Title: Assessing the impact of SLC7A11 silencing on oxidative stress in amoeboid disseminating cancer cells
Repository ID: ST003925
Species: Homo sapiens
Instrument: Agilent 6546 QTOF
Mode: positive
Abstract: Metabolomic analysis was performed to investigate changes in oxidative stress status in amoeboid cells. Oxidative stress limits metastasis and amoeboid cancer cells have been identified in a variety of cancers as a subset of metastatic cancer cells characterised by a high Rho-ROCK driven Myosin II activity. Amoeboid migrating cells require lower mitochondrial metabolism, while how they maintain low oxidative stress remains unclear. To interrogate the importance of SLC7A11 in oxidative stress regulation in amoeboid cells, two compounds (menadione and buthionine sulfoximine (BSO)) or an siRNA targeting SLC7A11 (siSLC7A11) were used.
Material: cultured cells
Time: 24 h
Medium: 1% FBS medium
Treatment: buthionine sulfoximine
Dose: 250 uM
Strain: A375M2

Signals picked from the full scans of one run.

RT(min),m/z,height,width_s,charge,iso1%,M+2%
8.81,823.592,2.7e4,6,-,-,-
8.84,232.153,2.6e5,5,1,14,2
8.84,173.080,3.2e4,4,-,-,-
8.84,218.939,2.7e4,69,-,-,-
8.87,434.779,5.3e4,6,2,48,-
8.87,629.398,5.2e4,5,1,35,11
8.89,277.078,3.7e4,25,1,16,-
8.91,521.306,2.4e5,5,1,31,5
8.91,158.960,7.8e4,65,-,-,-
8.94,249.156,5.3e4,7,1,13,-
8.96,305.156,5.1e5,5,1,13,2
8.96,408.168,1.2e5,6,1,23,6
8.99,236.899,4.0e4,64,-,-,-
8.99,314.181,3.2e4,7,-,-,-
9.01,214.917,1.5e5,68,-,-,-
9.02,643.378,2.7e4,5,1,38,-
9.06,188.070,6.9e5,4,1,11,1
9.06,146.059,1.9e5,4,1,12,-
9.06,118.065,1.3e5,4,1,9,-
9.06,144.080,1.3e5,4,1,11,-
9.06,132.080,8.4e4,4,1,12,-
9.06,159.091,7.3e4,5,1,13,-
9.06,143.072,6.2e4,5,-,-,-
9.06,170.059,5.2e4,4,1,10,-
9.06,117.057,5.0e4,4,-,-,-
9.06,205.096,4.8e4,5,1,11,-
9.06,115.054,4.6e4,4,1,14,-
9.06,130.065,4.0e4,4,1,12,-
9.06,142.064,4.0e4,5,-,-,-
9.06,319.135,3.8e4,4,-,-,-
9.09,406.171,5.6e4,5,1,21,-
9.11,316.211,1.4e5,5,1,20,3
9.12,226.055,1.2e5,9,-,-,-
9.14,371.991,2.5e5,9,1,11,3
9.14,529.064,4.4e4,8,1,21,-
9.14,140.070,3.0e4,8,1,13,-
9.14,383.128,2.6e4,8,1,35,18
9.14,135.970,2.6e4,9,-,-,-
9.16,180.063,8.1e6,8,1,9,1
9.16,177.054,2.0e5,7,2,21,-
9.16,337.136,5.5e4,6,1,17,3
9.16,547.954,3.6e4,8,1,11,-
9.16,284.009,3.5e4,9,2,24,-
9.16,515.075,3.3e4,6,1,20,-
9.16,158.080,3.2e4,10,-,-,-
9.16,196.036,3.2e4,8,1,9,11
9.16,358.003,3.1e4,9,1,14,-
9.17,126.054,2.8e6,9,1,8,1
9.17,113.023,1.7e6,9,1,6,1
9.17,196.027,1.9e5,8,1,10,2
9.17,124.990,1.0e5,9,1,6,-
9.17,112.039,6.7e4,9,-,-,-
9.17,356.013,6.0e4,8,1,23,-
9.17,353.980,4.1e4,9,1,12,-
9.19,242.033,2.8e5,9,1,11,-
9.19,399.106,1.0e5,9,-,-,-
9.19,393.972,8.0e4,10,-,-,-
9.19,220.934,7.0e4,11,-,-,-
9.19,227.057,2.7e4,9,-,-,-
9.21,242.916,2.7e4,12,-,-,-
9.22,349.182,4.3e5,5,1,19,3
9.22,365.156,4.2e4,5,1,19,-
9.24,578.363,5.5e4,5,1,36,8
9.26,197.128,1.5e6,5,1,11,1
9.26,599.388,2.0e5,6,1,39,8
9.26,243.133,1.6e5,5,1,13,-
9.29,583.375,2.6e4,9,-,-,-
9.31,441.786,6.9e4,6,2,52,-
9.31,882.564,4.7e4,6,1,55,19
9.32,118.920,6.3e4,21,-,-,-
9.34,433.203,4.5e4,6,1,19,-
9.34,236.899,3.8e4,22,-,-,-
9.36,249.156,1.1e5,6,1,17,-
9.37,158.960,7.0e4,23,-,-,-
9.37,176.970,6.4e4,22,-,-,-
9.37,102.925,2.5e4,21,-,-,-
9.39,212.088,9.6e5,5,1,9,1
9.39,214.917,1.4e5,22,1,2,2
9.42,196.907,9.5e4,23,-,-,-
9.42,300.198,2.6e4,5,2,26,-
9.44,210.073,5.3e4,5,-,-,-
9.46,393.208,5.5e5,5,1,19,3
9.46,388.252,6.3e4,5,1,25,5
9.46,371.226,4.3e4,5,1,16,-
9.47,261.122,3.1e5,5,1,19,2
9.47,307.128,1.7e5,5,1,19,3
9.47,135.067,9.0e4,5,1,10,-
9.47,599.388,8.3e4,8,1,37,-
9.47,329.109,3.7e4,5,1,15,-
9.47,165.054,2.7e4,5,-,-,-
9.54,316.211,2.4e5,5,1,21,3
9.54,102.091,3.2e4,5,-,-,-
9.57,477.229,9.0e4,6,1,25,6
9.59,555.362,3.0e4,6,1,34,-
9.61,222.114,4.1e4,8,-,-,-
9.61,365.968,3.6e4,9,1,12,-
9.61,385.973,3.4e4,9,1,8,-
9.61,331.074,3.4e4,9,1,29,20
9.61,100.010,3.4e4,10,-,-,-
9.62,357.975,1.6e5,9,1,10,3
9.62,237.090,8.3e4,8,1,14,-
9.62,120.989,4.6e4,8,1,8,-
9.62,331.085,2.6e4,8,1,21,-
9.64,126.054,4.6e6,10,1,7,1
9.64,166.047,1.7e6,8,1,8,1
9.64,188.029,8.3e5,8,1,7,1
9.64,325.069,7.8e5,8,1,14,2
9.64,144.065,3.9e5,8,1,8,1
9.64,353.068,2.5e5,7,1,17,3
9.64,518.108,1.6e5,6,1,23,5
9.64,683.147,1.0e5,5,1,28,7
9.64,468.127,1.0e5,7,1,21,5
9.64,309.103,7.2e4,8,1,23,-
9.64,501.032,5.0e4,8,1,17,6
9.64,281.080,4.2e4,8,1,14,-
9.64,848.186,3.9e4,5,1,36,-
9.64,204.002,3.0e4,7,1,9,10
9.64,412.861,2.8e4,225,-,-,-
9.64,452.149,2.7e4,8,1,39,21
9.64,127.065,2.6e4,8,-,-,-
9.64,363.980,2.6e4,9,1,27,-
9.64,395.922,2.5e4,11,-,-,-
9.66,309.092,3.0e5,8,1,24,17
9.66,138.022,1.7e5,10,-,-,-
9.66,221.113,1.7e5,8,-,-,-
9.66,220.934,9.1e4,10,1,2,-
9.66,343.986,4.5e4,10,-,-,-
9.66,341.997,3.7e4,8,1,19,-
9.66,253.062,3.1e4,8,1,19,-
9.66,223.110,3.0e4,8,-,-,-
9.66,523.010,3.0e4,8,1,27,-
9.67,379.956,7.2e4,10,1,11,-
9.67,182.012,7.1e4,11,1,9,-
9.67,347.051,3.5e4,10,1,18,-
9.67,122.045,3.1e4,11,-,-,-
9.69,437.234,5.5e5,5,1,20,5
9.69,453.208,5.2e4,5,1,22,-
9.72,261.122,3.8e5,5,1,16,2
9.72,307.127,1.9e5,5,1,20,-
9.72,329.109,1.6e5,5,1,21,3
9.72,135.067,1.0e5,5,1,10,-
9.72,432.279,5.0e4,5,1,21,-
9.74,130.158,7.6e4,5,1,9,-
9.74,370.139,6.3e4,13,1,20,8
9.76,348.157,9.7e5,11,1,16,6
9.76,265.190,5.6e4,5,1,17,-
9.76,199.107,3.7e4,12,1,13,-
9.76,122.063,2.8e4,11,-,-,-
9.77,227.102,1.9e5,11,1,12,-
9.77,169.096,4.9e4,12,1,12,-
9.79,362.240,1.6e5,6,1,23,3
9.79,521.254,1.5e5,5,1,26,6
9.79,558.184,1.3e5,9,1,31,9
9.79,272.184,6.7e4,5,1,16,-
9.79,580.166,3.7e4,13,1,31,11
9.79,611.483,3.4e4,6,1,38,-
9.82,197.128,1.4e6,5,1,12,1
9.82,181.096,3.2e5,9,1,11,1
9.82,243.133,1.3e5,5,1,12,-
9.82,265.115,1.3e5,5,1,15,-
9.82,275.105,1.2e5,5,1,12,5
9.82,113.023,5.8e4,31,-,-,-
9.84,229.099,1.6e5,5,1,13,7
9.86,699.403,9.3e4,6,1,42,12
9.89,476.305,1.1e5,5,1,25,6
9.89,743.429,4.9e4,7,1,37,11
9.91,481.260,5.2e5,5,1,24,5
9.92,180.062,1.6e5,35,1,8,2
9.94,174.184,4.3e4,5,1,9,-
9.97,565.281,2.3e5,5,1,31,6
9.97,560.325,2.8e4,6,1,23,8
10.02,215.125,2.9e4,9,-,-,-
10.07,525.286,5.4e5,5,1,23,5
10.07,520.330,1.2e5,5,1,24,-
10.07,300.215,5.2e4,5,1,17,-
10.07,498.801,3.8e4,5,2,51,-
10.07,996.596,2.8e4,6,1,61,17
10.09,212.088,1.4e5,5,1,9,-
10.11,334.221,2.5e4,5,1,21,-
10.12,416.226,7.3e4,6,1,28,-
10.14,609.307,2.7e5,5,1,28,8
10.14,604.351,3.8e4,5,1,32,-
10.17,460.252,5.4e4,5,1,27,-
10.22,569.312,4.6e5,5,1,28,6
10.22,564.356,1.0e5,5,1,32,6
10.26,475.324,1.4e5,5,1,26,5
10.27,295.125,3.3e4,5,1,20,7
10.29,653.333,2.5e5,5,1,33,8
10.29,181.096,2.1e5,5,1,10,-
10.29,229.099,1.8e5,5,1,14,6
10.29,275.105,7.3e4,5,1,15,6
10.29,338.161,5.6e4,4,2,33,-
10.29,297.087,5.0e4,6,1,12,7
10.29,648.377,4.9e4,5,1,29,10
10.34,318.141,9.0e4,5,1,21,-
10.34,279.130,4.6e4,5,1,12,-
10.36,211.143,2.9e6,5,1,14,1
10.36,257.148,6.4e5,5,1,14,2
10.36,143.081,1.8e5,5,1,8,-
10.36,155.081,6.4e4,5,1,9,-
